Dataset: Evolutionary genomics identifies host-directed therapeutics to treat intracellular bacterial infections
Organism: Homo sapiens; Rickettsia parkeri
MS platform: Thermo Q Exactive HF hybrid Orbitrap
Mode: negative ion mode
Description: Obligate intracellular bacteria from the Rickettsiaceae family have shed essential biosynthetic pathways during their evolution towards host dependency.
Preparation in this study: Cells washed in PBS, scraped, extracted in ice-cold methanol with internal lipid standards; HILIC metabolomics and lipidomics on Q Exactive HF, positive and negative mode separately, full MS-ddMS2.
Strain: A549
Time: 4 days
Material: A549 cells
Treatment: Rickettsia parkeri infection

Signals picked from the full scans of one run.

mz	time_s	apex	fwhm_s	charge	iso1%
914.726	493	8.9e5	7	-	-
874.691	494	1.3e6	7	1	84
1038.784	494	6.0e5	10	-	-
970.712	494	3.5e5	7	1	54
891.680	494	3.4e5	9	-	-
960.745	494	3.1e5	5	-	-
917.737	494	3.0e5	5	1	49
957.696	494	1.8e5	7	-	-
708.608	494	6.7e5	6	-	-
716.585	494	2.8e5	5	-	-
872.640	494	2.1e5	54	-	-
466.303	494	1.9e5	32	-	-
1223.845	494	1.8e5	6	1	47
926.726	494	1.8e5	9	-	-
712.631	495	9.3e5	5	1	28
508.350	495	6.8e5	36	1	35
684.606	495	3.9e5	3	-	-
956.693	495	2.4e5	7	-	-
715.638	495	2.1e5	6	1	33
685.614	496	1.3e6	6	1	49
872.723	496	6.6e5	5	-	-
733.601	496	6.1e5	6	1	55
682.637	496	5.0e5	5	1	45
719.586	496	4.9e5	5	1	43
737.634	496	4.4e5	6	-	-
709.648	496	3.8e5	10	-	-
756.661	496	3.5e5	7	1	38
832.614	496	2.9e5	5	1	63
1339.869	496	2.8e5	6	-	-
689.574	496	1.9e5	5	-	-
858.704	496	3.7e5	6	-	-
736.577	496	3.1e5	6	1	54
759.615	496	2.0e5	8	-	-
690.624	497	3.8e5	4	-	-
876.701	497	3.3e5	4	1	25
658.593	497	3.0e5	5	1	50
1317.887	497	1.4e6	6	1	76
760.610	497	4.9e5	5	-	-
646.615	497	4.2e5	6	1	63
1340.871	497	2.8e5	5	-	-
